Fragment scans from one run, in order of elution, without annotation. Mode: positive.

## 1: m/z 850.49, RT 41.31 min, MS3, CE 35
339.53:41 455.46:55 486.37:75 491.55:81 509.49:76 519.96:59 562.56:54 583.35:119 584.63:73 642.07:66 678.25:58 711.43:59 742.07:49 755.46:108 756.07:228 761.98:93 765.61:67 782.70:92 783.69:72 789.92:91 795.65:999 796.45:151 806.56:45 807.67:779 809.49:98 818.24:59 819.68:155 831.06:127 838.44:129 840.64:57

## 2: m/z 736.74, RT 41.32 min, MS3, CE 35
210.04:69 296.22:656 355.00:381 367.32:701 368.40:400 389.44:128 395.27:886 396.78:114 425.00:473 509.55:151 524.70:132 570.93:734 581.33:92 583.49:50 584.60:301 589.34:69 592.91:279 625.51:158 633.03:137 634.06:170 650.29:999 650.95:604 692.78:249

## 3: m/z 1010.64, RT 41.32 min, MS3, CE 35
497.32:140 507.06:149 511.26:55 534.45:61 546.49:145 564.52:118 595.21:219 629.25:356 631.49:52 635.37:272 660.77:68 664.34:61 669.66:977 671.69:548 674.70:201 695.30:74 696.32:70 732.35:152 742.67:61 759.21:263 815.16:137 838.20:405 853.25:177 872.62:67 874.78:112 876.19:716 897.53:156 928.00:60 934.54:999 947.52:474 952.31:721 953.83:221 993.00:799 993.77:82

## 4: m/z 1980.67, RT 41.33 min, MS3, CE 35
1791.38:56 1805.69:63 1838.74:51 1868.78:153 1869.58:42 1871.72:50 1891.56:88 1893.48:178 1895.77:68 1910.90:58 1916.59:253 1917.48:217 1920.19:120 1941.96:243 1948.32:502 1953.86:645 1955.73:140 1956.38:175 1962.19:204 1972.52:999 1973.54:155 1976.24:44 1980.78:594

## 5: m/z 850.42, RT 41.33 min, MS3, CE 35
266.16:135 342.24:347 424.50:60 425.19:107 455.69:204 509.45:129 510.42:119 511.56:270 561.03:288 565.66:119 566.34:119 613.46:172 711.64:52 728.68:136 738.19:57 746.61:490 755.82:865 756.64:66 764.48:332 779.58:265 782.35:137 795.65:999 801.68:408 807.60:672 809.32:142 817.91:587 819.46:718 820.20:606

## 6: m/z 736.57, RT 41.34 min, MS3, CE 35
242.23:704 296.05:970 342.55:422 395.48:143 396.74:210 491.66:343 509.59:237 583.44:999 634.15:195 635.23:298 637.37:405 646.72:160 650.27:522

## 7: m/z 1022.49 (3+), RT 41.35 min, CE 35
678.45:94 687.43:329 744.10:100 790.39:76 838.12:65 846.82:137 952.53:167 975.44:98 976.92:91 982.83:166 1001.69:95 1004.63:204 1010.63:999 1046.54:308 1057.57:117 1153.77:67 1355.74:122 1373.79:180 1377.70:83 1579.77:248 1674.87:82 1692.76:412 1926.55:67 1930.61:88 1939.48:108 1954.35:91 1965.80:275 1967.90:109 1973.53:71 1979.96:112 1982.15:561 1986.86:92 1992.31:259 1995.48:136 1996.62:141 1999.25:405

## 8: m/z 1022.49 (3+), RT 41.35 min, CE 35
678.58:77 687.53:371 744.04:106 845.14:62 847.06:198 860.48:64 895.68:64 952.58:242 977.18:62 982.92:264 1004.75:187 1010.86:999 1046.44:288 1057.48:98 1086.36:82 1153.77:67 1350.06:87 1355.55:79 1359.53:105 1373.71:282 1374.75:63 1377.57:66 1414.60:69 1423.51:210 1579.66:89 1692.73:420 1693.75:127 1905.08:88 1921.16:112 1928.99:90 1967.69:74 1970.88:100 1971.82:125 1981.99:150 1982.75:144 1989.00:129

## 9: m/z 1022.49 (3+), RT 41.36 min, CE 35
949.96:109 1196.45:45 1280.23:41 1316.90:83 1355.64:63 1807.81:207 1831.10:51 1889.33:252 1920.45:63 1924.47:178 1927.48:53 1935.81:271 1938.59:46 1940.36:197 1941.28:148 1944.48:90 1947.02:107 1953.57:83 1956.67:75 1962.71:78 1965.60:466 1968.08:359 1969.60:813 1970.33:447 1974.43:186 1978.67:79 1980.93:102 1984.66:59 1985.48:310 1989.45:999 1990.67:147 1992.35:571 1995.12:198 1997.43:70 1999.78:98

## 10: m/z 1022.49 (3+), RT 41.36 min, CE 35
678.62:151 679.89:77 687.64:468 744.21:151 847.15:144 952.62:136 976.97:121 977.63:80 983.32:353 1004.99:222 1010.87:999 1011.74:96 1046.43:178 1047.33:144 1057.92:176 1162.69:92 1163.69:72 1351.04:78 1355.63:73 1373.76:178 1374.77:117 1423.32:91 1692.67:267 1693.68:251 1908.46:129 1948.31:303 1951.44:258 1962.75:289 1968.56:113 1977.91:155 1979.37:83 1982.43:125 1991.97:242 1997.22:178 1997.87:271 1999.40:112

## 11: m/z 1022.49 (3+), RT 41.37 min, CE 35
678.89:121 687.88:443 744.30:85 845.37:68 847.52:270 950.63:67 952.37:81 977.71:85 983.47:241 1002.34:120 1005.18:205 1011.17:986 1046.47:153 1047.49:128 1048.69:87 1058.50:103 1351.11:74 1373.71:104 1374.75:118 1378.72:75 1579.81:71 1580.81:67 1675.64:72 1692.86:142 1693.82:255 1694.74:137 1934.37:155 1943.04:999 1964.60:284 1972.03:87 1973.13:83 1987.42:148 1990.04:199 1993.65:214 1997.53:332 1999.43:134

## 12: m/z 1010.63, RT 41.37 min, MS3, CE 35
376.18:678 441.93:190 450.71:425 462.63:108 479.34:290 498.47:327 534.52:454 555.90:234 572.48:256 587.62:320 647.33:357 666.92:524 670.01:937 679.21:193 692.99:315 732.77:328 741.69:287 815.79:328 828.99:581 858.50:465 872.72:295 898.47:999 909.54:678 910.75:184 942.59:325 945.02:201 946.24:352 952.66:577 965.61:675

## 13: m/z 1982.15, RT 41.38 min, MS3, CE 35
1806.23:72 1843.48:341 1867.42:45 1876.97:111 1886.53:315 1891.02:43 1917.48:44 1923.12:146 1923.79:229 1927.50:41 1929.05:46 1931.30:244 1933.54:207 1937.62:999 1941.27:862 1944.11:190 1949.40:48 1950.51:127 1955.71:329 1956.74:116 1961.94:122 1964.41:99 1965.87:56 1967.81:164 1969.01:291 1971.69:56 1974.06:150 1976.03:61

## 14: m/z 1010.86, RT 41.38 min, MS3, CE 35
313.14:103 401.80:260 405.11:216 534.43:702 588.42:140 596.27:290 601.09:155 606.48:219 620.49:189 629.25:107 669.57:258 677.11:174 689.72:291 700.60:294 714.89:952 718.80:447 724.63:837 808.39:195 815.25:133 833.37:588 840.47:411 845.53:265 872.42:119 879.46:145 888.59:186 912.57:156 920.37:258 929.39:415 943.10:180 951.14:685 952.32:416 955.46:549 962.25:229 975.67:680 992.74:999 993.64:132

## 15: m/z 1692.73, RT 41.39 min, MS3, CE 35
732.33:811 1035.09:616 1641.32:184 1648.67:999 1649.37:165 1657.10:424 1662.10:144

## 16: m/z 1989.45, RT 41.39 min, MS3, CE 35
1825.16:202 1828.55:132 1870.28:70 1873.08:55 1887.50:245 1895.73:188 1902.85:129 1910.08:60 1911.63:105 1923.41:81 1924.65:192 1927.02:66 1935.76:305 1937.32:145 1938.16:617 1940.02:141 1941.97:999 1945.13:249 1947.68:72 1949.25:197 1955.68:326 1956.61:66 1957.91:144 1961.77:84 1963.42:164 1968.01:347 1969.38:771 1971.11:68 1972.36:91 1973.42:214 1976.27:674 1977.31:219 1983.30:173 1985.24:139 1986.56:184 1987.16:284

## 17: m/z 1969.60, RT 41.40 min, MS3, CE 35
1097.69:59 1648.14:44 1786.69:103 1793.51:74 1868.32:56 1872.63:147 1882.82:50 1895.83:85 1897.31:42 1900.99:206 1902.75:69 1907.90:68 1917.17:227 1919.23:877 1921.22:110 1927.48:234 1929.67:401 1930.84:188 1933.53:265 1936.80:176 1945.86:121 1946.66:414 1947.86:244 1951.66:865 1952.37:208 1954.10:41 1955.07:513 1957.51:121 1960.41:999 1964.14:136 1967.40:295

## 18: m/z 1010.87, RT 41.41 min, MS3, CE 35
369.15:78 394.03:81 435.35:285 452.18:134 462.52:135 469.99:70 480.32:95 516.04:58 534.40:207 535.19:134 550.23:87 560.41:248 598.51:74 619.50:999 669.79:620 682.17:41 725.93:375 808.74:226 810.27:158 812.58:200 818.49:89 830.78:122 841.56:145 847.59:58 858.70:125 872.16:72 896.31:60 917.54:102 921.47:114 929.97:102 951.18:146 952.48:41 953.42:117 962.31:118 976.38:207 993.15:620

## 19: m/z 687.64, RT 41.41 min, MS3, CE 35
212.00:84 239.92:143 323.35:168 446.48:168 522.92:172 573.50:117 582.34:700 592.61:77 599.21:223 610.98:766 619.20:830 628.68:233 648.05:102 669.93:387 678.80:999 679.51:62

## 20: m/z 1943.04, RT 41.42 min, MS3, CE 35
1762.18:90 1797.61:69 1826.30:41 1910.08:46 1912.04:318 1913.59:520 1916.17:89 1919.74:45 1925.09:285 1927.12:999 1930.86:97 1941.28:66

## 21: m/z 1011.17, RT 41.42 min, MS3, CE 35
287.29:111 459.05:186 470.66:122 494.71:82 498.44:262 515.95:77 534.28:193 564.49:190 629.71:104 647.31:282 669.47:999 670.50:53 695.72:57 699.42:397 725.30:134 726.41:289 747.48:373 761.53:205 828.22:293 859.95:109 860.71:210 876.53:223 877.35:460 882.33:181 898.61:218 913.25:111 918.67:242 929.26:146 952.53:149 953.58:325 960.17:340 978.67:429 993.56:422

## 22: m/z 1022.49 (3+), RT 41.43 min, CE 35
687.55:193 744.01:104 790.35:103 844.88:108 846.98:176 934.71:162 950.02:260 952.48:113 973.40:149 982.88:134 1004.82:102 1010.64:999 1046.58:219 1057.66:224 1086.23:109 1227.85:90 1260.61:138 1276.90:94 1289.91:201 1290.82:108 1337.52:82 1355.72:157 1373.73:311 1579.67:160 1692.79:264 1807.85:93 1897.09:120 1909.16:130 1954.15:823 1958.69:310 1962.56:90 1972.53:233 1974.06:120 1988.77:91 1994.60:138 1996.07:156

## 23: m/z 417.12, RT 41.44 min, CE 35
255.07:999

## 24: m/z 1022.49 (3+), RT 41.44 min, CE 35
678.73:168 687.52:240 744.46:93 846.97:173 950.41:218 952.43:116 977.20:96 983.00:169 989.77:119 1001.62:104 1004.64:209 1010.79:999 1046.49:347 1047.59:121 1266.64:189 1355.68:92 1373.70:298 1374.79:103 1423.60:93 1579.76:122 1692.73:520 1693.83:148 1851.25:150 1877.61:95 1937.45:165 1942.16:491 1945.51:109 1959.63:220 1965.52:107 1967.93:394 1969.08:264 1970.57:132 1977.63:213 1983.21:260 1987.76:404 1991.52:140

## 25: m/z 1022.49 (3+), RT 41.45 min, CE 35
1823.40:265 1856.61:237 1872.62:74 1887.82:41 1903.22:65 1918.29:93 1923.21:481 1924.72:53 1935.01:381 1942.55:296 1945.74:63 1958.91:999 1963.92:710 1965.05:93 1969.36:64 1971.05:51 1979.99:86 1981.59:48 1985.97:165 1987.43:151 1989.31:123 1991.17:128 1992.03:85 1994.94:55 1996.26:158 1997.47:217 1998.67:72 1999.85:133

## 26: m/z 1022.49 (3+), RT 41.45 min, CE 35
678.66:206 687.46:294 790.66:152 846.71:140 847.42:258 950.21:184 952.48:203 976.87:142 983.26:473 1005.16:330 1010.94:999 1046.48:324 1047.57:156 1373.74:206 1374.80:174 1692.72:248 1693.75:434 1852.57:170 1853.89:193 1909.27:187 1942.93:327 1950.73:418 1955.25:555 1957.49:356 1966.07:152 1967.67:151 1968.60:684 1973.97:223 1975.68:203 1983.88:277 1985.36:233 1987.42:199 1989.30:183 1991.13:261 1994.34:322 1995.49:216

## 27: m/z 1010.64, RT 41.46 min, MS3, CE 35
516.38:212 534.39:79 564.45:606 659.29:61 699.22:175 729.04:234 734.82:260 773.04:234 835.89:178 891.79:79 916.55:137 943.03:306 952.02:723 952.65:174 967.71:90 975.72:43 989.87:999

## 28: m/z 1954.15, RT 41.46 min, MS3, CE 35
1828.22:56 1836.54:141 1852.83:183 1880.16:74 1896.28:47 1897.40:59 1900.78:155 1903.01:86 1904.40:351 1915.98:181 1926.44:86 1930.21:127 1931.33:80 1938.05:76 1948.20:999 1952.30:53

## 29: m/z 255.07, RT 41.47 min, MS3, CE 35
132.87:45 136.98:340 145.05:52 199.08:999 211.15:43 227.11:665 237.14:320 255.15:54

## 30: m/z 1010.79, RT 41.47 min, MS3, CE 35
440.76:118 470.47:338 534.50:403 542.42:527 546.00:179 563.93:220 647.44:225 669.57:364 675.07:168 678.49:418 740.84:149 816.35:360 826.94:431 833.49:98 872.76:999 875.66:97 891.51:463 914.18:207 916.47:756 917.18:268 942.00:756 947.66:352 953.82:77 975.93:129 977.56:855 989.19:400 992.94:329

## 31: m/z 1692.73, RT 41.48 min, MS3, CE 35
549.14:999 1079.00:451 1099.14:165 1282.90:281 1556.97:204 1564.15:81 1595.63:175 1641.04:175 1645.77:80 1663.80:170 1669.48:229 1679.41:260 1686.92:112

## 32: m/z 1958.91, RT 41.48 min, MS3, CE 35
1858.51:75 1886.86:42 1893.80:48 1910.24:51 1914.98:405 1922.59:314 1924.37:999 1934.69:323 1937.36:93 1941.93:48 1947.61:73 1951.65:157

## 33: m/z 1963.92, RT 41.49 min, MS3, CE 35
1736.74:29 1738.22:20 1796.44:130 1815.48:110 1835.68:52 1851.56:36 1864.13:94 1879.26:104 1883.19:25 1886.82:19 1898.11:80 1912.99:59 1914.88:26 1916.17:57 1917.63:197 1919.87:24 1921.45:86 1926.84:383 1928.45:55 1929.37:24 1930.42:49 1931.66:48 1933.03:78 1939.04:183 1946.34:24 1947.07:29 1951.24:83 1952.26:82 1952.96:127 1956.77:25 1961.00:95 1962.15:442 1963.68:999

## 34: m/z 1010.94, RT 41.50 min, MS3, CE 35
393.82:154 452.19:194 460.27:150 488.33:451 497.57:258 518.44:291 533.94:259 541.13:272 542.30:447 547.45:378 549.08:480 596.85:198 647.56:195 675.54:614 687.39:265 700.53:307 718.49:189 726.39:974 733.11:558 743.59:450 772.53:207 827.34:999 834.67:163 876.83:305 909.58:189 916.57:580 917.47:257 921.47:391 945.68:658 946.28:492 952.70:404 964.36:430 975.47:844 977.28:413 992.86:543 993.77:719

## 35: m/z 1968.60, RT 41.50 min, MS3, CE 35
1790.33:92 1803.80:50 1838.15:94 1856.16:126 1858.29:61 1859.75:41 1864.22:55 1874.52:60 1876.74:82 1881.11:255 1883.84:999 1907.75:46 1909.74:661 1914.44:61 1923.20:201 1923.88:100 1924.76:126 1926.71:59 1927.32:132 1945.75:46 1946.87:56 1950.85:194 1953.93:59 1955.80:204 1956.63:62 1959.84:41 1960.67:115 1963.22:521 1965.85:169

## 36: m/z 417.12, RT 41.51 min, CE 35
255.11:999

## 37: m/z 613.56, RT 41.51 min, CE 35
564.50:66 584.13:93 586.46:50 590.33:47 593.96:999

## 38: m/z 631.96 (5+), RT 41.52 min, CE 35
508.42:163 535.89:151 582.34:90 583.56:93 586.03:691 607.34:601 608.25:104 621.37:115 650.18:199 653.83:223 658.41:999 659.37:79 683.05:231 732.15:426 750.02:76 755.62:78 789.58:119 795.65:88 812.09:430 844.42:338 845.11:82 908.53:105 1818.93:116 1901.05:96 1931.36:429 1951.57:443 1952.39:82 1956.08:400 1969.04:81 1974.98:77 1979.40:82 1982.59:297 1989.81:383 1990.78:84 1991.87:404 1997.98:86

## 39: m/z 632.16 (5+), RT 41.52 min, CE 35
508.31:197 582.44:130 583.47:81 586.06:647 586.77:59 587.44:75 607.34:490 608.32:117 621.34:90 650.34:140 653.86:199 658.51:999 683.11:187 693.10:71 730.72:97 732.30:459 746.72:171 749.96:73 789.83:242 795.65:76 801.66:60 806.25:153 812.19:282 844.29:126 844.89:176 908.47:102 965.70:73 1909.05:77 1922.09:76 1940.27:99 1943.76:307 1975.56:107 1979.29:164 1986.08:181 1993.93:70 1998.08:64

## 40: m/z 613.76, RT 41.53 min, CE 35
564.61:63 584.30:108 586.70:88 590.58:55 594.01:999 596.02:45

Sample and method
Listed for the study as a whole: food metagenome, blank sample
Acquired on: LTQ-FT (Thermo Fisher Scientific)
Sample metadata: organism: food metagenome; food: Pork hum
Study: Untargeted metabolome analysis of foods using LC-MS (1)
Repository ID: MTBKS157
